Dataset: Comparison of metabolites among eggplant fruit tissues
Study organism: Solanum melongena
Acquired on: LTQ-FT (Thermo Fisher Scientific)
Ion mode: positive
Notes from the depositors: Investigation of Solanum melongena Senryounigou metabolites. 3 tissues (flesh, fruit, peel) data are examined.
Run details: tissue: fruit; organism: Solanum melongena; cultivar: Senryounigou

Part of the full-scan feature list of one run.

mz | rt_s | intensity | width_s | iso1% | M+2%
376.019 | 2606 | 2.0e3 | 10 | - | -
1101.613 | 2606 | 1.9e3 | 86 | - | -
1132.788 | 2606 | 1.5e3 | 39 | - | -
1132.832 | 2606 | 1.5e3 | 132 | - | -
975.546 | 2606 | 1.3e3 | 25 | - | -
1119.635 | 2606 | 1.3e3 | 30 | - | -
954.578 | 2606 | 1.3e3 | 75 | - | -
937.652 | 2606 | 1.2e3 | 38 | - | -
712.500 | 2606 | 1.0e3 | 56 | - | -
776.519 | 2606 | 8.9e2 | 23 | - | -
1120.822 | 2606 | 8.7e2 | 23 | - | -
1134.705 | 2606 | 6.8e2 | 23 | - | -
955.639 | 2608 | 2.6e3 | 13 | - | -
954.636 | 2608 | 2.6e3 | 83 | - | -
937.532 | 2608 | 1.9e3 | 36 | - | -
306.742 | 2608 | 1.7e3 | 54 | 30 | -
955.659 | 2608 | 1.2e3 | 26 | - | -
775.454 | 2608 | 1.2e3 | 51 | - | -
387.758 | 2608 | 1.0e3 | 46 | - | -
745.540 | 2608 | 9.5e2 | 15 | - | -
702.472 | 2608 | 9.3e2 | 46 | - | -
188.018 | 2608 | 7.5e2 | 30 | - | -
477.293 | 2608 | 7.3e2 | 36 | - | -
378.016 | 2611 | 2.2e3 | 68 | - | -
613.445 | 2611 | 1.8e3 | 61 | - | -
955.559 | 2611 | 1.4e3 | 64 | - | -
775.476 | 2611 | 1.2e3 | 56 | - | -
758.570 | 2611 | 1.1e3 | 42 | - | -
380.022 | 2611 | 9.5e2 | 30 | - | -
378.005 | 2611 | 7.8e2 | 33 | - | -
741.511 | 2611 | 7.3e2 | 18 | - | -
954.494 | 2613 | 2.0e3 | 51 | 51 | -
954.526 | 2613 | 1.9e3 | 72 | 61 | -
306.739 | 2613 | 1.3e3 | 51 | 39 | -
378.045 | 2613 | 1.2e3 | 72 | - | -
387.763 | 2613 | 1.2e3 | 46 | - | -
775.598 | 2613 | 6.5e2 | 23 | - | -
610.270 | 2613 | 4.5e2 | 18 | - | -
1146.755 | 2616 | 2.3e3 | 80 | - | -
737.495 | 2616 | 2.1e3 | 108 | - | -
559.856 | 2616 | 7.6e2 | 28 | - | -
387.770 | 2616 | 7.5e2 | 20 | - | -
613.432 | 2619 | 2.5e3 | 49 | - | -
339.345 | 2619 | 2.1e3 | 15 | - | -
376.019 | 2619 | 2.1e3 | 10 | - | -
1118.636 | 2619 | 1.9e3 | 70 | - | -
478.293 | 2619 | 1.3e3 | 35 | - | -
954.656 | 2619 | 1.2e3 | 61 | - | -
736.530 | 2619 | 1.1e3 | 56 | - | -
954.713 | 2619 | 8.5e2 | 23 | - | -
1124.556 | 2619 | 8.2e2 | 20 | - | -
839.497 | 2621 | 2.4e3 | 75 | 68 | -
378.016 | 2621 | 2.0e3 | 20 | - | -
776.499 | 2621 | 1.3e3 | 51 | - | -
1119.555 | 2621 | 8.8e2 | 45 | - | -
1119.865 | 2621 | 8.2e2 | 30 | - | -
937.505 | 2621 | 7.4e2 | 17 | - | -
306.744 | 2621 | 7.0e2 | 17 | - | -
937.472 | 2621 | 6.0e2 | 30 | - | -
1101.578 | 2624 | 1.5e3 | 58 | 73 | -
957.627 | 2624 | 1.3e3 | 49 | - | -
1120.695 | 2624 | 1.3e3 | 18 | - | -
1132.614 | 2624 | 9.4e2 | 72 | - | -
223.931 | 2624 | 7.8e2 | 22 | - | -
376.019 | 2626 | 2.0e3 | 10 | - | -
559.353 | 2626 | 1.6e3 | 40 | - | -
1121.733 | 2626 | 1.6e3 | 44 | - | -
810.440 | 2626 | 1.5e3 | 52 | - | -
382.029 | 2626 | 1.3e3 | 67 | - | -
955.663 | 2626 | 9.6e2 | 20 | - | -
309.998 | 2626 | 7.9e2 | 55 | - | -
609.243 | 2626 | 7.2e2 | 30 | - | -
839.419 | 2626 | 6.0e2 | 22 | - | -
377.032 | 2626 | 5.8e2 | 22 | - | -
377.041 | 2628 | 2.1e3 | 45 | - | -
559.342 | 2628 | 1.3e3 | 48 | - | -
308.001 | 2628 | 1.1e3 | 68 | - | -
937.659 | 2628 | 1.1e3 | 30 | - | -
236.179 | 2628 | 9.3e2 | 20 | - | -
1103.753 | 2628 | 7.2e2 | 33 | - | -
235.166 | 2628 | 5.5e2 | 33 | - | -
811.921 | 2631 | 1.2e3 | 17 | - | -
1133.710 | 2633 | 1.6e3 | 17 | - | -
1118.857 | 2633 | 1.4e3 | 61 | - | -
810.460 | 2633 | 1.1e3 | 96 | 75 | -
379.019 | 2633 | 6.8e2 | 25 | - | -
954.691 | 2633 | 6.4e2 | 13 | - | -
380.038 | 2636 | 1.3e3 | 70 | - | -
1102.647 | 2636 | 9.6e2 | 25 | - | -
740.485 | 2636 | 9.1e2 | 47 | - | -
380.027 | 2636 | 6.9e2 | 58 | - | -
1132.878 | 2636 | 6.8e2 | 55 | - | -
117.589 | 2636 | 6.4e2 | 47 | - | -
685.449 | 2636 | 6.4e2 | 20 | - | -
338.337 | 2638 | 1.4e3 | 73 | - | -
249.206 | 2641 | 1.1e3 | 69 | - | -
429.373 | 2641 | 1.1e3 | 49 | - | -
1120.783 | 2641 | 1.0e3 | 70 | - | -
736.458 | 2641 | 9.9e2 | 54 | - | -
745.541 | 2641 | 9.5e2 | 117 | - | -
